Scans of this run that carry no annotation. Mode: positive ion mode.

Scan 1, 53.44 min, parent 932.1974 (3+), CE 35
1. 1998.4465;6
2. 1993.8893;8
3. 1990.1989;13
4. 1988.3728;6
5. 1987.3962;10
6. 1957.3304;20
7. 1335.7692;7
8. 1334.6371;7
9. 1283.7518;38
10. 1283.1415;38
11. 1178.7677;24
12. 1178.1144;42
13. 1152.8593;11
14. 1151.8049;11
15. 1095.8191;8
16. 1094.7845;10
17. 1027.6825;59
18. 949.7065;9
19. 898.7370;17
20. 893.6575;100
21. 855.9308;16
22. 852.0744;8
23. 851.1398;17
24. 822.6945;18
25. 766.2402;8
26. 742.3943;12
27. 731.1716;6
28. 576.7275;7

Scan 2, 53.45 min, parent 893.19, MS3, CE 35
1. 864.4954;93
2. 855.5294;93
3. 851.0347;88
4. 846.5168;33
5. 836.4642;18
6. 822.4278;100
7. 815.5018;17
8. 811.8032;59
9. 808.5544;19
10. 801.0600;75
11. 785.2614;28
12. 781.5851;72
13. 737.8936;26
14. 717.1129;21
15. 711.2151;19
16. 688.6793;16
17. 672.5053;56
18. 668.5577;18
19. 654.3598;16
20. 625.2896;57
21. 617.3625;15
22. 616.1015;55
23. 601.8918;37
24. 543.6915;22
25. 532.6091;19
26. 489.5907;20
27. 432.9251;32
28. 367.0925;16

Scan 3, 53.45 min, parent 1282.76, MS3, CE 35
1. 1260.8877;38
2. 1251.3442;23
3. 1230.7164;75
4. 1226.2616;31
5. 1203.3821;25
6. 1165.7053;47
7. 1154.3333;100
8. 1147.7383;17
9. 1132.0167;37
10. 1123.1887;34
11. 1105.5684;28
12. 1072.7788;96
13. 1052.7190;29
14. 1048.0632;48
15. 1024.8496;31
16. 1020.7548;26
17. 1016.2275;62
18. 1011.5360;25
19. 983.5530;32
20. 976.8448;22
21. 969.7311;18
22. 953.6472;18
23. 951.8759;17
24. 946.4257;24
25. 941.5435;25
26. 911.0350;19
27. 799.6702;23
28. 549.6922;18

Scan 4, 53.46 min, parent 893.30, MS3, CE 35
1. 876.6738;15
2. 868.5941;13
3. 864.6385;20
4. 855.5422;100
5. 850.7216;83
6. 849.5449;45
7. 846.3791;30
8. 823.2238;15
9. 822.4395;60
10. 818.1390;19
11. 787.5472;10
12. 785.4510;19
13. 781.5897;28
14. 779.9429;9
15. 776.0489;9
16. 765.8414;38
17. 738.6889;14
18. 737.2609;10
19. 688.2371;16
20. 670.6876;10
21. 668.1424;39
22. 625.5484;23
23. 512.1125;8
24. 502.1948;17
25. 489.5652;10
26. 470.5092;13
27. 432.8831;21
28. 410.6469;8

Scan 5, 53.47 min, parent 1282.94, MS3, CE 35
1. 1268.8368;74
2. 1262.9559;28
3. 1260.0709;35
4. 1230.7974;31
5. 1227.2550;38
6. 1218.7252;28
7. 1217.3105;100
8. 1209.4559;32
9. 1208.1555;29
10. 1203.7478;53
11. 1184.7242;63
12. 1178.3525;32
13. 1175.8329;84
14. 1156.0558;30
15. 1154.1300;53
16. 1131.9812;78
17. 1128.1301;28
18. 1120.2542;45
19. 1112.0203;39
20. 1104.9705;29
21. 1091.8228;38
22. 1079.3752;32
23. 1052.9614;28
24. 1018.7003;30
25. 959.8226;41
26. 920.8873;31
27. 608.2275;29
28. 607.6001;31

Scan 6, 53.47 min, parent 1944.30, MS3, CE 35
1. 1939.5317;93
2. 1938.8872;27
3. 1935.8406;8
4. 1934.8904;9
5. 1933.4048;7
6. 1931.1853;6
7. 1927.2708;12
8. 1924.4509;8
9. 1919.3323;10
10. 1914.7654;21
11. 1913.7883;12
12. 1909.7014;100
13. 1908.5825;7
14. 1904.9353;8
15. 1904.0491;8
16. 1901.1584;27
17. 1898.2192;17
18. 1897.3503;41
19. 1896.6123;45
20. 1891.9919;21
21. 1889.2185;9
22. 1884.4004;18
23. 1874.2725;5
24. 1862.1436;18
25. 1860.7764;27
26. 1815.8342;12
27. 1785.8896;9
28. 1771.5806;12

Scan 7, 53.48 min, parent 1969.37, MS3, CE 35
1. 1967.5701;10
2. 1966.4382;25
3. 1965.5127;12
4. 1963.4854;18
5. 1961.8103;58
6. 1961.1804;78
7. 1957.4380;20
8. 1953.7693;16
9. 1949.9692;25
10. 1945.8552;27
11. 1942.3967;19
12. 1940.6719;57
13. 1933.1321;16
14. 1929.5283;13
15. 1928.6489;94
16. 1927.8894;21
17. 1923.1111;17
18. 1921.1431;100
19. 1919.7000;30
20. 1914.7969;17
21. 1906.1931;17
22. 1880.9150;20
23. 1879.4963;14
24. 1874.4194;45
25. 1859.8914;30
26. 1858.1191;27
27. 1850.9827;15
28. 1840.3875;12

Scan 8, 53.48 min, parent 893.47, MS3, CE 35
1. 864.4854;11
2. 861.7159;6
3. 855.7173;71
4. 851.0493;70
5. 849.5107;23
6. 836.9766;13
7. 828.2700;12
8. 822.4957;58
9. 819.0322;16
10. 818.0070;100
11. 813.5066;12
12. 808.3600;8
13. 801.2507;13
14. 795.1436;15
15. 787.2548;13
16. 785.3358;15
17. 766.5071;16
18. 765.7476;6
19. 742.9415;7
20. 672.6312;13
21. 668.6395;31
22. 654.4844;10
23. 625.5718;5
24. 574.7224;6
25. 567.5596;8
26. 517.9685;18
27. 512.5386;7
28. 310.1746;8

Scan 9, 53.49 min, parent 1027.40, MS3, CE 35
1. 1018.2598;25
2. 1005.6953;27
3. 1004.7157;18
4. 976.4220;25
5. 971.0791;62
6. 962.6555;45
7. 961.6759;17
8. 954.5485;100
9. 947.5493;19
10. 945.5177;50
11. 928.9507;46
12. 889.2600;25
13. 882.2567;28
14. 868.8397;22
15. 864.5676;37
16. 850.7999;25
17. 844.6699;30
18. 825.0293;27
19. 823.9036;31
20. 816.0244;23
21. 783.7389;26
22. 773.2844;16
23. 719.6468;45
24. 686.0575;42
25. 565.3752;29
26. 556.1755;20
27. 465.5816;23
28. 403.1703;24

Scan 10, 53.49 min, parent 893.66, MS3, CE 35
1. 870.7552;9
2. 865.8995;6
3. 864.6671;47
4. 860.6541;15
5. 857.7407;11
6. 855.8236;89
7. 851.5999;39
8. 824.7638;8
9. 823.0272;44
10. 822.3732;38
11. 818.4899;100
12. 783.5117;9
13. 781.7054;6
14. 759.4855;15
15. 757.5347;6
16. 736.9858;34
17. 672.6478;31
18. 658.5588;13
19. 625.4943;20
20. 616.4973;23
21. 615.8398;20
22. 602.7353;39
23. 523.5882;7
24. 512.2944;5
25. 511.6093;12
26. 489.1579;23
27. 377.0873;16
28. 362.2488;10

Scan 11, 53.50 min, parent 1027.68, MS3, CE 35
1. 1005.2924;80
2. 993.3198;37
3. 977.6604;20
4. 969.6875;32
5. 962.5530;57
6. 947.5640;21
7. 946.2902;65
8. 889.4829;21
9. 874.5492;21
10. 865.5576;44
11. 864.3298;86
12. 862.6543;20
13. 850.6755;100
14. 849.6742;23
15. 824.4153;34
16. 822.2778;22
17. 817.2363;42
18. 816.1624;91
19. 808.0325;21
20. 756.3161;19
21. 744.2175;29
22. 721.1647;19
23. 719.4854;80
24. 695.9186;25
25. 686.1302;46
26. 655.4404;35
27. 605.5435;41
28. 541.7153;35

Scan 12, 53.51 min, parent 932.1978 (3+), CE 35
1. 1999.3019;12
2. 1992.3806;12
3. 1969.4166;17
4. 1963.9041;12
5. 1938.7874;8
6. 1928.3103;11
7. 1901.7947;12
8. 1335.6815;8
9. 1283.9131;61
10. 1283.2386;14
11. 1178.7820;42
12. 1178.1337;20
13. 1152.8472;8
14. 1151.8066;10
15. 1095.7533;6
16. 1094.7961;6
17. 1028.1136;42
18. 1027.2759;6
19. 899.7010;10
20. 898.6184;8
21. 893.8669;100
22. 856.0950;19
23. 851.3364;10
24. 823.4186;16
25. 822.4372;7
26. 766.8381;8
27. 742.4190;7
28. 731.3553;7

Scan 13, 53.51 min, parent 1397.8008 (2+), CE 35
1. 1994.0511;26
2. 1985.7820;10
3. 1984.7635;14
4. 1977.8044;10
5. 1964.9457;12
6. 1935.9475;14
7. 1896.9010;18
8. 1881.0872;39
9. 1718.1866;28
10. 1700.7986;23
11. 1643.8311;51
12. 1589.9894;41
13. 1530.7262;20
14. 1460.9712;100
15. 1339.5200;59
16. 1334.5879;75
17. 1283.4595;12
18. 1282.7153;38
19. 1264.8257;25
20. 1205.6580;20
21. 1203.6771;13
22. 1177.5983;19
23. 1151.7842;72
24. 1094.8625;24
25. 1077.6296;15
26. 914.4445;10
27. 898.7593;23
28. 783.4517;9

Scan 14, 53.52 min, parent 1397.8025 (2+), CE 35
1. 1998.5157;26
2. 1993.2484;18
3. 1942.3636;23
4. 1882.1522;36
5. 1881.2609;27
6. 1719.1331;27
7. 1718.0463;24
8. 1701.8934;21
9. 1700.9115;28
10. 1644.7733;39
11. 1643.7732;30
12. 1591.0007;28
13. 1590.0430;28
14. 1531.7098;18
15. 1461.9608;69
16. 1460.9452;77
17. 1339.7185;100
18. 1335.6704;39
19. 1334.6132;64
20. 1283.1079;64
21. 1264.8683;21
22. 1205.5354;22
23. 1177.9332;32
24. 1152.8167;33
25. 1151.7612;57
26. 1095.7563;18
27. 1094.7646;31
28. 898.6389;20

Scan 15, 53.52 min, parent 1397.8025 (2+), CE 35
1. 1999.5028;21
2. 1998.3634;52
3. 1997.6273;85
4. 1996.6837;50
5. 1994.2382;25
6. 1986.8121;43
7. 1966.3331;17
8. 1961.2738;42
9. 1919.0114;19
10. 1896.9202;21
11. 1891.6124;18
12. 1881.1854;34
13. 1864.5906;20
14. 1862.9784;27
15. 1718.0463;27
16. 1700.9698;30
17. 1643.7008;53
18. 1590.0011;39
19. 1460.9751;100
20. 1339.2367;60
21. 1334.5732;61
22. 1282.7087;61
23. 1264.8875;25
24. 1177.7822;20
25. 1151.8729;47
26. 1094.7435;25
27. 914.4030;19
28. 898.6387;21

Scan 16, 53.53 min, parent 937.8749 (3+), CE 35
1. 1998.6843;7
2. 1997.0363;4
3. 1996.0945;4
4. 1995.3182;20
5. 1988.8519;4
6. 1988.1086;11
7. 1983.1945;7
8. 1982.5660;8
9. 1981.7302;5
10. 1980.3851;9
11. 1979.6830;100
12. 1977.6193;12
13. 1973.5133;6
14. 1967.1705;11
15. 1964.6593;4
16. 1963.3668;6
17. 1959.8505;7
18. 1953.8046;36
19. 1952.8396;6
20. 1946.5769;5
21. 1943.9714;6
22. 1928.9318;15
23. 1922.1925;7
24. 1918.4323;13
25. 1911.0872;7
26. 1900.9362;23
27. 1884.6891;5
28. 1878.4364;6

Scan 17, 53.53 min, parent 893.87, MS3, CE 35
1. 879.3792;12
2. 869.7252;10
3. 864.7875;13
4. 855.5069;10
5. 851.9891;33
6. 851.2211;27
7. 850.3171;16
8. 834.4354;15
9. 823.8649;33
10. 822.7729;100
11. 801.6059;33
12. 786.2714;12
13. 783.9937;14
14. 766.8845;19
15. 765.7750;10
16. 762.8026;10
17. 719.7900;11
18. 673.5079;18
19. 669.6451;12
20. 654.6832;10
21. 627.5958;11
22. 625.4249;46
23. 624.4255;9
24. 566.7482;16
25. 512.4915;15
26. 505.5070;15
27. 475.4874;9
28. 333.1535;10

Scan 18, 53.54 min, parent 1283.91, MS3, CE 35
1. 1269.8147;53
2. 1266.6250;81
3. 1230.6775;90
4. 1226.4276;60
5. 1217.6660;54
6. 1204.5225;53
7. 1199.4811;39
8. 1188.1877;68
9. 1185.2039;34
10. 1178.2754;83
11. 1155.1216;39
12. 1153.5074;50
13. 1145.4198;75
14. 1124.6554;42
15. 1121.0737;51
16. 1120.0031;53
17. 1114.6481;37
18. 1112.5713;82
19. 1081.2610;100
20. 1077.5945;53
21. 1073.8711;65
22. 1035.8994;60
23. 1016.4606;49
24. 996.3441;55
25. 922.7706;48
26. 824.7546;42
27. 794.6156;34
28. 706.3327;49

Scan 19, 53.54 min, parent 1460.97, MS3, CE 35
1. 1444.0353;43
2. 1443.0421;30
3. 1426.5492;4
4. 1400.7432;6
5. 1361.9453;100
6. 1343.9470;9
7. 1327.8689;8
8. 1315.9824;22
9. 1231.5210;7
10. 1151.8494;9
11. 1135.7864;4
12. 1134.6956;4
13. 1020.7921;9
14. 1003.4600;7
15. 992.8771;11
16. 989.6250;6
17. 898.5788;7
18. 881.5831;18
19. 799.6902;5
20. 776.5024;14
21. 762.3256;5
22. 759.5078;6
23. 719.5354;14
24. 716.6744;12
25. 659.4480;5
26. 590.2627;5
27. 562.5687;6
28. 535.6895;5

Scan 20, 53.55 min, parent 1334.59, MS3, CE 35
1. 1317.6169;47
2. 1316.4756;12
3. 1299.5259;100
4. 1204.5765;31
5. 1203.6609;14
6. 1163.9606;7
7. 1154.6337;13
8. 1135.4144;28
9. 1118.5398;30
10. 977.0829;23
11. 886.3510;26
12. 816.3311;40
13. 739.1438;21
14. 736.8884;9
15. 719.2697;9
16. 670.1072;19
17. 665.4449;12
18. 606.7224;11

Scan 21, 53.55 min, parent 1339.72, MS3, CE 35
1. 1325.2408;60
2. 1321.5571;26
3. 1301.4155;29
4. 1275.2802;72
5. 1251.3359;27
6. 1237.5826;32
7. 1233.5110;29
8. 1226.6833;53
9. 1211.3984;54
10. 1203.6172;37
11. 1190.6504;32
12. 1185.3710;80
13. 1178.2645;30
14. 1175.4216;28
15. 1165.8774;60
16. 1099.7683;27
17. 1094.5577;31
18. 1078.0588;26
19. 1071.6428;64
20. 991.8757;38
21. 946.7280;100
22. 914.7185;67
23. 901.0500;32
24. 891.4365;32
25. 783.8314;35
26. 696.5458;46
27. 570.9515;26
28. 522.1302;32

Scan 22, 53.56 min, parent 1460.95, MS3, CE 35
1. 1444.2081;27
2. 1443.2289;43
3. 1397.9836;6
4. 1372.6980;12
5. 1363.9127;8
6. 1361.9283;100
7. 1343.8289;20
8. 1326.8494;6
9. 1315.8496;46
10. 1248.9884;7
11. 1214.8245;10
12. 1213.6152;20
13. 1205.0117;6
14. 1202.8040;16
15. 1185.2493;17
16. 1152.1279;10
17. 1019.8711;8
18. 1003.5522;9
19. 992.7906;8
20. 975.7955;20
21. 960.8827;6
22. 881.9195;10
23. 856.7077;10
24. 782.2703;7
25. 764.5414;19
26. 731.6245;7
27. 719.4010;6
28. 560.5353;9

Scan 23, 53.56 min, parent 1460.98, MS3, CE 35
1. 1444.0562;44
2. 1442.9724;13
3. 1361.9634;100
4. 1344.0226;9
5. 1315.8669;16
6. 1264.8475;8
7. 1229.4796;3
8. 1202.6096;13
9. 1186.3645;6
10. 1148.0995;7
11. 1101.0251;5
12. 1038.8008;3
13. 1020.6176;3
14. 995.0178;14
15. 959.7419;7
16. 946.0518;3
17. 898.8607;6
18. 881.5407;7
19. 807.8035;7
20. 743.1315;7
21. 719.5724;22
22. 677.5714;6
23. 674.4641;5
24. 632.5584;4
25. 625.5604;3
26. 580.5660;8
27. 564.3954;16
28. 479.1227;5

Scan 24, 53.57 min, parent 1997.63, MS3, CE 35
1. 1993.0444;8
2. 1992.1594;6
3. 1989.6143;21
4. 1987.9805;3
5. 1986.8870;100
6. 1985.9236;9
7. 1984.9082;24
8. 1984.2688;6
9. 1981.6687;5
10. 1980.8733;3
11. 1977.0342;15
12. 1972.0911;6
13. 1962.5132;15
14. 1960.6167;4
15. 1954.0825;12
16. 1951.4937;8
17. 1948.6428;17
18. 1945.7881;4
19. 1930.4121;17
20. 1929.6841;5
21. 1922.1326;3
22. 1920.6760;20
23. 1916.6169;3
24. 1915.3894;16
25. 1903.8269;7
26. 1886.9895;5
27. 1865.5173;7
28. 1820.5581;3

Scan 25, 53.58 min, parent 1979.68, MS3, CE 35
1. 1977.7632;10
2. 1977.0774;10
3. 1974.8445;25
4. 1972.8704;69
5. 1970.3835;11
6. 1969.4106;31
7. 1966.0073;81
8. 1962.9854;29
9. 1960.5745;31
10. 1956.7783;10
11. 1955.1267;33
12. 1954.2571;13
13. 1953.4841;10
14. 1950.9961;13
15. 1950.1194;16
16. 1945.0132;10
17. 1935.9353;11
18. 1931.8599;16
19. 1930.2410;10
20. 1926.6829;20
21. 1924.9495;11
22. 1921.3569;11
23. 1920.0662;96
24. 1915.6492;41
25. 1913.9177;11
26. 1909.3606;100
27. 1899.7981;13
28. 1873.6794;13

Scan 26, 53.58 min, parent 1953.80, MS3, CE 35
1. 1949.2795;10
2. 1948.6201;29
3. 1947.6074;41
4. 1945.5662;14
5. 1943.3867;48
6. 1942.3865;19
7. 1941.6047;10
8. 1939.6509;43
9. 1936.4324;11
10. 1935.5823;16
11. 1934.4856;80
12. 1933.7715;75
13. 1928.4922;36
14. 1926.5129;38
15. 1921.1450;61
16. 1920.4023;16
17. 1912.8879;30
18. 1910.6741;13
19. 1905.3428;13
20. 1886.6340;23
21. 1885.5056;100
22. 1884.9009;52
23. 1879.0212;16
24. 1862.6296;21
25. 1859.8748;29
26. 1858.0933;21
27. 1857.3586;12
28. 1768.2021;31

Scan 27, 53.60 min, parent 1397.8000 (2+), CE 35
1. 1994.3615;20
2. 1992.1669;39
3. 1989.6063;24
4. 1987.8258;32
5. 1978.0663;16
6. 1976.5468;16
7. 1972.0774;51
8. 1947.0475;16
9. 1945.2092;17
10. 1896.9171;24
11. 1881.1741;56
12. 1718.1282;36
13. 1700.9423;20
14. 1643.7646;57
15. 1590.0282;45
16. 1530.7806;33
17. 1460.9657;100
18. 1339.2426;67
19. 1334.6008;74
20. 1282.7069;51
21. 1264.9399;33
22. 1205.6078;27
23. 1203.5049;15
24. 1177.7452;26
25. 1151.8069;75
26. 1094.8296;28
27. 1077.6439;24
28. 898.6819;26

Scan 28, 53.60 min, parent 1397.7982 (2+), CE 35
1. 1995.4017;16
2. 1982.8187;18
3. 1942.0707;24
4. 1897.9929;25
5. 1882.1654;33
6. 1881.0471;23
7. 1719.1171;18
8. 1718.0416;16
9. 1701.8881;25
10. 1700.8976;18
11. 1644.7539;28
12. 1643.7625;27
13. 1590.9713;26
14. 1590.0526;23
15. 1461.9957;64
16. 1461.0198;63
17. 1339.7843;100
18. 1335.6396;45
19. 1334.6351;61
20. 1283.1731;67
21. 1264.9568;21
22. 1205.6666;18
23. 1178.0215;23
24. 1152.8130;32
25. 1151.8069;65
26. 1094.8645;24
27. 1077.4904;21
28. 898.7100;16

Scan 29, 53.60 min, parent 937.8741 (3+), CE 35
1. 1999.1989;12
2. 1996.8746;11
3. 1990.6490;55
4. 1986.1046;12
5. 1985.2885;11
6. 1984.3973;60
7. 1979.7878;15
8. 1975.4857;100
9. 1971.9465;19
10. 1969.2838;13
11. 1966.3948;16
12. 1963.4655;93
13. 1959.0564;14
14. 1954.1038;14
15. 1950.8168;12
16. 1944.2408;13
17. 1936.2621;17
18. 1933.7838;12
19. 1932.3148;68
20. 1929.1907;21
21. 1917.6591;36
22. 1914.6539;13
23. 1909.5261;41
24. 1892.9197;11
25. 1876.1246;12
26. 1837.5060;25
27. 915.0071;10
28. 859.7303;11

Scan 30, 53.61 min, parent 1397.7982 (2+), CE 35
1. 1994.3214;43
2. 1984.4215;24
3. 1983.4926;19
4. 1977.1409;36
5. 1976.5397;20
6. 1974.7687;78
7. 1967.0896;30
8. 1953.2858;40
9. 1936.7073;32
10. 1935.8679;19
11. 1929.2579;66
12. 1915.0994;20
13. 1896.7268;18
14. 1881.0702;65
15. 1718.0598;32
16. 1700.9231;26
17. 1643.8693;36
18. 1590.0361;51
19. 1530.8153;27
20. 1460.9391;100
21. 1339.2256;86
22. 1334.6688;75
23. 1282.6472;53
24. 1264.7963;26
25. 1205.6434;25
26. 1177.6169;21
27. 1151.7988;60
28. 1094.7754;19

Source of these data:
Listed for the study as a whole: food metagenome, blank sample
Acquired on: LTQ-FT (Thermo Fisher Scientific)
This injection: food: Cheese (Parmesan); organism: food metagenome
Dataset: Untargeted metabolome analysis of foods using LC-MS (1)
